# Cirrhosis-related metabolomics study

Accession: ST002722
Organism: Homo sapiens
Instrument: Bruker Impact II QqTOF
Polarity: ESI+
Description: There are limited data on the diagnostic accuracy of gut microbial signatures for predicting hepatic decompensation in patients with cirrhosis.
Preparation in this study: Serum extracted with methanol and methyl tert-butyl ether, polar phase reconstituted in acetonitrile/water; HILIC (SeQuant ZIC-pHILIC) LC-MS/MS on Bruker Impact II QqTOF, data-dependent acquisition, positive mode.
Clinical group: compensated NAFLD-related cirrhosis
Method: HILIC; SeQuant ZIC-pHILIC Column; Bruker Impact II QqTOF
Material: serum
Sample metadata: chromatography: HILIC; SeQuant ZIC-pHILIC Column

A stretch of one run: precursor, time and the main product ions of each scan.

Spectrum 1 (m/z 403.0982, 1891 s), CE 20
strong (>30%): 403.0931

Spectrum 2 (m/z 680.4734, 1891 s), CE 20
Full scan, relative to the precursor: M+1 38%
strong (>30%): 663.4536 664.4562
medium (5-30%): 607.3896 608.3928

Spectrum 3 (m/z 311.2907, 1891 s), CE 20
strong (>30%): 91.0547 149.0234

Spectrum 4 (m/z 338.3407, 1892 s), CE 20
strong (>30%): 90.0545 338.3416

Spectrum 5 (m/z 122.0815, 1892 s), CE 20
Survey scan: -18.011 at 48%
strong (>30%): 122.0969

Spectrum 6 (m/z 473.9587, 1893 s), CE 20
strong (>30%): 464.9566 473.9549

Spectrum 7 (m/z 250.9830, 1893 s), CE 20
strong (>30%): 196.9663 223.9771 241.9870

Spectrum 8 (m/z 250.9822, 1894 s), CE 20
strong (>30%): 196.9664 223.9770 241.9877

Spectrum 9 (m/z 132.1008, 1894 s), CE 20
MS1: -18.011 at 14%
strong (>30%): 86.0967

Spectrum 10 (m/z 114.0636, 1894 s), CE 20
strong (>30%): 70.0650 114.0672

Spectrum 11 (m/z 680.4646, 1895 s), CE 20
strong (>30%): 663.4542 664.4529
medium (5-30%): 607.3901 608.3929 665.4595

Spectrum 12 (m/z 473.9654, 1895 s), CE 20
strong (>30%): 464.9574

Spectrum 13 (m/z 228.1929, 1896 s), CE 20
strong (>30%): 67.0548 81.0706 95.0856 109.1006

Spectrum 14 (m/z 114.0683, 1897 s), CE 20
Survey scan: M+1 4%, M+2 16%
strong (>30%): 70.0656 114.0676

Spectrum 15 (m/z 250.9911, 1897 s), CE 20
strong (>30%): 196.9668 223.9769 241.9877

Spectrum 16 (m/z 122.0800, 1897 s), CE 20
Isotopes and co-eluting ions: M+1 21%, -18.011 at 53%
strong (>30%): 122.0961

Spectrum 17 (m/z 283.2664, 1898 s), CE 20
strong (>30%): 223.9772 265.0013

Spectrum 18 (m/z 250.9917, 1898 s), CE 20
strong (>30%): 196.9662 223.9763 241.9883

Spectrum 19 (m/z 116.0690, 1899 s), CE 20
strong (>30%): 70.0649 72.0810

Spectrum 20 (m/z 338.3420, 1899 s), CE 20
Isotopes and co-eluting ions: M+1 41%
strong (>30%): 90.0558 338.3437

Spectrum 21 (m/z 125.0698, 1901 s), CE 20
strong (>30%): 125.0718

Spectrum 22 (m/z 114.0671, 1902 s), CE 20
strong (>30%): 70.0648 114.0670

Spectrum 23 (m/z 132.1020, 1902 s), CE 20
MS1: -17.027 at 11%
strong (>30%): 86.0963

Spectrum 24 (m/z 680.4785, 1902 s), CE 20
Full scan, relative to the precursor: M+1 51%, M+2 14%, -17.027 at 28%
strong (>30%): 663.4539 664.4571
medium (5-30%): 607.3959 608.3981

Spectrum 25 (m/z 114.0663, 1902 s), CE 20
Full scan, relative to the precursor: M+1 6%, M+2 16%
strong (>30%): 70.0655 114.0670

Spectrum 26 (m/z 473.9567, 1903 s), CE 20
strong (>30%): 464.9566 473.9594

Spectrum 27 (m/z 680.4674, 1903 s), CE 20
strong (>30%): 663.4545 664.4587
medium (5-30%): 607.3957 665.4664

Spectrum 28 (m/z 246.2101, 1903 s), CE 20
strong (>30%): 246.2067

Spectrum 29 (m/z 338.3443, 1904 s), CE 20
strong (>30%): 90.0549 338.3412

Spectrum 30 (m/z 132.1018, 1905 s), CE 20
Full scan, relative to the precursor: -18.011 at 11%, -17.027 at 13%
strong (>30%): 86.0963

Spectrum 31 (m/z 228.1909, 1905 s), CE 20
strong (>30%): 67.0547 81.0695 95.0860 109.1014

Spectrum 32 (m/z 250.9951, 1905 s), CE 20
strong (>30%): 196.9662 223.9771 241.9867

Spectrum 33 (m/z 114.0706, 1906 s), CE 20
strong (>30%): 70.0653 114.0669

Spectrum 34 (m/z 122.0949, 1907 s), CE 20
strong (>30%): 122.0964

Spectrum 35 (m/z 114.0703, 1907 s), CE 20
strong (>30%): 70.0653 114.0672

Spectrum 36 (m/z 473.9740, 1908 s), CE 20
strong (>30%): 464.9575

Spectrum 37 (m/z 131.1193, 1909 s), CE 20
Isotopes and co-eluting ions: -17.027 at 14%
strong (>30%): 86.0966 89.0718 131.1177

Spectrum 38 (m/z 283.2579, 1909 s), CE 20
strong (>30%): 73.0283

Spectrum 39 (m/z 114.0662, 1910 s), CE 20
strong (>30%): 70.0655 114.0679

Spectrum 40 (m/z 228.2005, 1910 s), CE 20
strong (>30%): 81.0703 83.0861 95.0857 109.1016

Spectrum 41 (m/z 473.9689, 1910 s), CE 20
strong (>30%): 464.9562

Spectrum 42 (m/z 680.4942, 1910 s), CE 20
strong (>30%): 663.4528 664.4569
medium (5-30%): 607.3939 665.4652

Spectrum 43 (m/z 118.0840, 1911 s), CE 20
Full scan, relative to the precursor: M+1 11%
strong (>30%): 72.0809

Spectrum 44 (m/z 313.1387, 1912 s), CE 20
strong (>30%): 91.0541 149.0247

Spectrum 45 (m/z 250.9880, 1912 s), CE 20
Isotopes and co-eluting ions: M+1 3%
strong (>30%): 196.9660 223.9760 241.9876 250.9896

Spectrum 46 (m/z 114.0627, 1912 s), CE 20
strong (>30%): 70.0649

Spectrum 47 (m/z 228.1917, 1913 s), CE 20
strong (>30%): 95.0855 109.1013

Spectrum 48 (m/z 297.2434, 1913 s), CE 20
strong (>30%): 87.0443

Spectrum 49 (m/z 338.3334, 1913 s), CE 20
strong (>30%): 90.0554

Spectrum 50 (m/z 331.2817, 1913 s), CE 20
strong (>30%): 91.0544 149.0243

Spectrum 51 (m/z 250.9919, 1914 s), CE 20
strong (>30%): 196.9660 223.9772 241.9881
